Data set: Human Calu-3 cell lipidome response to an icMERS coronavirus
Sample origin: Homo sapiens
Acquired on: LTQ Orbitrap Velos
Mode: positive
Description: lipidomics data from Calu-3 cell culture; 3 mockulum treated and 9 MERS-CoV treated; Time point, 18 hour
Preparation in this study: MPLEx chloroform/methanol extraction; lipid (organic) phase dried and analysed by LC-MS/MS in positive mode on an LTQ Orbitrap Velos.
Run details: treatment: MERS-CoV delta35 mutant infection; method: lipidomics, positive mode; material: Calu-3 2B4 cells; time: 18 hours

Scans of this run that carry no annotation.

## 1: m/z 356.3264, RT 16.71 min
{"mz": [267.018,268.063,269.060,271.143,274.188,279.279,285.215,286.103,290.242,296.238,314.354,320.253,321.165,326.345,328.312,338.300,339.262], "intensity": [4.3,32.0,7.9,2.7,2.6,3.2,2.2,4.7,2.0,3.4,2.4,100.0,2.5,2.0,2.3,27.1,12.9]}

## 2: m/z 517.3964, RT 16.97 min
{"mz": [362.267,363.274,364.282,388.283,390.297,431.337,444.344,461.335,487.399,517.398], "intensity": [2.4,8.7,2.9,7.2,2.2,100.0,3.1,7.9,10.4,76.7]}

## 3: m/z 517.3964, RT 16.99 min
{"mz": [362.299,363.348,364.324,388.452,390.348,430.431,431.412,444.495,461.423,487.482,499.437,500.453], "intensity": [7.1,3.1,21.5,2.2,5.5,3.7,100.0,2.6,21.1,42.3,5.4,2.0]}

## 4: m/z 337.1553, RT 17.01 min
{"mz": [109.009,149.092,165.061,181.158,191.130,221.173,223.152,235.143,247.221,259.231,263.163,265.279,277.193,279.291,281.194,291.268,295.176,301.305,318.359,319.216,320.333,328.097], "intensity": [3.7,4.3,4.1,4.7,5.7,6.2,3.0,4.0,4.2,3.0,7.5,5.4,8.3,8.5,8.2,7.5,3.8,13.8,3.0,100.0,6.4,3.2]}

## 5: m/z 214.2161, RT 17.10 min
{"mz": [81.070,97.117,114.047,136.054,139.077,140.947,143.034,149.948,153.125,154.018,157.135,157.979,169.178,172.100,173.099,178.092,179.108,182.160,186.094,196.217,197.184,199.868], "intensity": [4.3,6.6,30.4,8.2,7.2,5.2,21.0,5.1,4.1,43.6,17.6,42.8,5.1,23.1,17.1,10.4,51.5,12.0,4.1,100.0,78.1,5.5]}

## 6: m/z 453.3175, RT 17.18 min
{"mz": [225.180,259.120,281.271,337.238,351.414,353.362,367.900,369.197,372.257,379.352,381.405,382.387,393.142,395.186,397.257,407.361,411.410,417.464,425.461,435.347,436.312,444.472], "intensity": [4.2,10.8,4.3,4.9,6.4,4.1,6.9,6.0,4.5,10.3,9.8,4.3,14.4,21.2,5.2,7.0,5.2,8.2,4.7,100.0,17.6,8.9]}

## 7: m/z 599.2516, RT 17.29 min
{"mz": [175.016,181.026,184.073,227.047,231.078,257.058,283.109,313.120,331.131,369.183,487.128,543.191,599.254], "intensity": [2.9,4.6,10.7,3.9,2.6,2.7,10.6,50.0,2.0,19.8,18.8,100.0,35.1]}

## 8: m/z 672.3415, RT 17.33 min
{"mz": [241.162,459.394,460.460,549.495,560.449,561.321,573.152,574.431,587.154,588.205,596.700,610.562,612.431,613.303,614.405,617.318,628.498,636.331,637.552,653.904,654.696,655.581], "intensity": [3.3,3.7,7.4,3.5,14.0,5.3,3.4,7.8,3.4,3.5,3.4,4.2,11.2,5.7,4.9,42.7,5.6,4.5,3.7,6.2,10.7,100.0]}

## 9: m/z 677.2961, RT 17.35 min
{"mz": [409.299,471.171,472.231,534.746,564.416,565.435,592.218,619.456,621.261,622.373,633.637,658.592,659.601,660.565], "intensity": [8.4,32.7,5.4,2.1,4.4,3.5,3.7,3.5,100.0,31.0,2.2,3.6,6.9,2.0]}

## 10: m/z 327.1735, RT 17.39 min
{"mz": [104.975,149.142,169.043,174.987,205.154,207.166,221.187,223.151,231.170,239.240,243.049,244.993,249.184,250.944,255.318,267.090,284.258,291.315,292.334,299.369,309.233,310.347], "intensity": [11.7,7.4,8.8,8.7,10.5,41.8,10.7,9.4,6.2,5.7,6.4,6.8,36.8,71.1,5.8,31.9,48.1,11.8,16.1,6.4,100.0,14.9]}

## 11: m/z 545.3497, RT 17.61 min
{"mz": [283.274,351.287,360.334,377.370,391.429,429.435,433.389,451.511,459.437,461.352,469.420,483.347,485.240,487.317,489.148,490.290,503.351,509.064,515.330,527.399,528.474,537.398], "intensity": [11.9,9.5,11.2,9.5,11.6,10.0,25.5,13.9,11.0,16.2,14.7,21.0,79.2,32.9,16.8,9.4,18.9,15.6,9.6,100.0,66.1,11.4]}

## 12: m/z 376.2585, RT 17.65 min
{"mz": [209.168,222.213,274.220,275.254,285.291,291.228,292.198,293.194,294.266,302.260,303.240,316.169,318.310,319.210,320.150,321.217,331.213,332.083,333.159,334.258,358.318,359.327], "intensity": [10.1,3.8,6.9,6.1,5.0,5.4,17.0,52.2,4.9,48.1,4.7,6.3,7.6,18.0,81.3,8.3,6.2,4.0,3.5,3.6,100.0,42.1]}

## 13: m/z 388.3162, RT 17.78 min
{"mz": [117.857,128.955,133.086,221.233,260.811,269.248,325.807,356.680,382.361,388.317], "intensity": [5.5,7.6,8.0,6.8,5.7,100.0,6.9,5.9,6.3,93.2]}

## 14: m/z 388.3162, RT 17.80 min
{"mz": [170.075,227.214,255.201,303.059,304.090,309.276,314.220,325.190,328.166,329.234,330.329,332.259,342.337,343.341,344.241,347.275,352.307,353.382,356.241,360.344,370.305,371.273], "intensity": [4.6,4.1,4.2,3.8,5.9,4.6,3.6,5.2,17.9,5.4,3.7,9.5,3.9,6.0,4.3,4.5,6.5,5.5,4.2,7.2,60.7,100.0]}

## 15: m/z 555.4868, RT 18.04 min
{"mz": [163.140,177.160,187.146,191.082,205.120,243.208,260.140,261.157,278.185,278.834,327.214,328.131,415.250,439.450,481.542,495.431,496.430,497.371,514.529,537.409,538.354,546.592], "intensity": [2.5,3.6,2.8,2.1,2.3,22.9,2.2,31.1,100.0,4.9,4.3,9.2,7.3,2.2,2.3,11.7,2.9,3.9,5.3,10.9,9.2,4.6]}

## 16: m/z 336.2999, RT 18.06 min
{"mz": [123.062,124.052,151.092,198.128,208.227,214.116,221.137,234.132,238.128,262.219,263.164,275.275,276.245,277.331,280.170,294.266,295.079,300.283,301.312,304.314,318.305,319.270], "intensity": [8.8,8.5,9.4,10.4,7.4,8.7,9.5,9.6,10.1,22.3,5.7,6.9,15.9,10.2,28.1,8.3,10.0,9.3,9.6,5.6,100.0,78.0]}

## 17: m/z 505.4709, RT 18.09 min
{"mz": [163.046,228.167,243.203,261.182,278.187,363.327,364.283,366.738,391.658,417.471,431.420,432.232,433.428,443.409,445.277,447.346,449.201,469.279,473.300,487.304,488.288,489.232], "intensity": [2.3,5.3,9.6,23.0,79.8,5.0,66.3,2.2,2.4,3.4,3.7,2.2,2.3,3.4,4.9,4.3,2.9,3.0,2.4,37.2,100.0,5.5]}

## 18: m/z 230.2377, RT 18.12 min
{"mz": [57.059,83.086,85.117,86.080,88.031,89.025,97.121,100.062,102.019,103.015,112.097,114.087,116.035,117.134,130.151,131.045,144.087,145.151,158.194,159.144,173.126,187.141], "intensity": [9.1,3.9,3.6,4.7,100.0,42.9,4.5,7.1,74.9,41.8,3.6,7.0,30.4,17.4,12.6,15.0,5.5,8.8,5.4,10.9,12.4,7.9]}

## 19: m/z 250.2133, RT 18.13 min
{"mz": [153.070,202.101,223.977,233.036,241.987,250.216], "intensity": [6.1,4.1,12.1,6.6,48.7,100.0]}

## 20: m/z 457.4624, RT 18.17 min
{"mz": [228.199,229.183,230.189,439.398], "intensity": [52.6,100.0,53.6,2.7]}

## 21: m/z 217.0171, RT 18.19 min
{"mz": [105.119,107.037,109.135,111.118,119.026,121.050,123.064,129.105,133.064,135.003,146.026,147.127,149.117,155.104,157.024,161.086,173.030,175.089,181.140,189.133,199.053,200.099], "intensity": [9.3,15.7,16.5,5.1,11.8,39.9,12.7,4.8,79.4,44.1,4.9,88.4,16.8,27.4,31.2,100.0,54.2,64.7,9.1,59.2,69.4,6.0]}

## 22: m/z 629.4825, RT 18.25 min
{"mz": [128.954,227.200,228.204,316.193,352.170,452.974,485.265,544.339,563.352,569.434,617.941,629.482], "intensity": [6.9,7.3,6.1,4.2,8.5,9.8,14.3,19.0,3.5,5.5,3.3,100.0]}

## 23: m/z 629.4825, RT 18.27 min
{"mz": [228.245,329.206,352.104,361.958,401.213,402.213,458.394,459.548,497.346,516.422,517.536,518.457,529.545,543.473,544.323,545.467,569.345,570.344,571.445,599.560,611.489,612.442], "intensity": [15.4,16.1,29.3,17.9,22.9,47.6,24.3,28.5,18.9,45.7,34.9,16.3,17.6,31.4,92.7,17.6,39.3,36.6,43.6,18.4,100.0,96.3]}

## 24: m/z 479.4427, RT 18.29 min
{"mz": [217.180,228.249,235.210,250.171,251.164,252.175,273.072,318.211,339.402,340.281,367.275,373.335,391.386,405.382,419.287,420.276,421.393,423.373,435.447,447.356,461.329,462.274], "intensity": [2.3,7.2,7.4,44.0,86.3,100.0,7.2,2.6,2.3,3.6,8.2,2.3,5.5,4.2,13.8,7.0,11.2,4.0,2.3,2.5,41.2,11.0]}

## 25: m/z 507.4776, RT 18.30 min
{"mz": [128.954,134.035,143.146,152.836,158.166,166.089,181.806,196.973,218.939,279.701,280.203,281.157,334.206,422.161,449.367,451.084,452.080], "intensity": [14.5,6.1,5.6,4.8,5.2,100.0,5.5,6.1,5.0,28.1,22.7,9.2,9.4,15.4,5.7,19.3,6.1]}

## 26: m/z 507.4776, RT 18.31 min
{"mz": [262.267,280.312,281.140,309.355,394.407,419.358,422.242,423.294,431.481,433.385,445.531,447.468,448.367,449.380,450.407,451.300,461.363,471.448,472.535,475.390,489.412,490.466], "intensity": [8.0,18.7,9.5,7.2,23.7,16.4,21.8,9.8,65.9,6.8,9.4,36.2,10.3,25.7,8.2,20.6,15.1,11.1,8.6,10.6,100.0,58.6]}

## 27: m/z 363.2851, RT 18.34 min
{"mz": [89.091,123.113,133.104,165.121,177.207,195.049,209.207,241.144,247.217,249.222,251.240,257.288,275.279,289.320,303.357,305.329,307.266,317.291,321.254,327.397,345.343,346.263], "intensity": [12.4,10.2,9.1,8.2,10.1,33.2,9.7,16.6,14.5,10.4,11.6,14.3,8.8,8.9,29.5,26.8,45.7,9.7,15.2,30.6,100.0,26.7]}

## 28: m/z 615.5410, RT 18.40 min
{"mz": [140.123,348.383,364.392,460.484,475.465,476.476,477.451,486.375,502.500,503.495,504.487,598.499], "intensity": [3.2,2.1,4.3,8.5,6.4,37.0,3.5,3.0,25.2,100.0,11.6,2.0]}

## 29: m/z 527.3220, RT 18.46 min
{"mz": [134.941,148.994,163.110,191.075,398.150,454.262,469.497,509.478,510.335], "intensity": [7.9,3.8,3.6,100.0,97.6,58.2,2.0,17.8,89.7]}

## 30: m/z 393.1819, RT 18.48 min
{"mz": [123.100,148.931,157.103,181.184,271.173,281.174,291.201,319.363,321.233,331.393,333.314,335.389,337.193,347.286,349.387,352.173,357.399,361.335,365.155,374.254,375.328,376.277], "intensity": [3.9,3.5,3.2,2.4,9.2,2.7,2.4,2.3,3.2,3.0,6.4,9.0,8.6,6.3,2.6,3.3,6.8,2.6,2.4,7.5,73.6,100.0]}
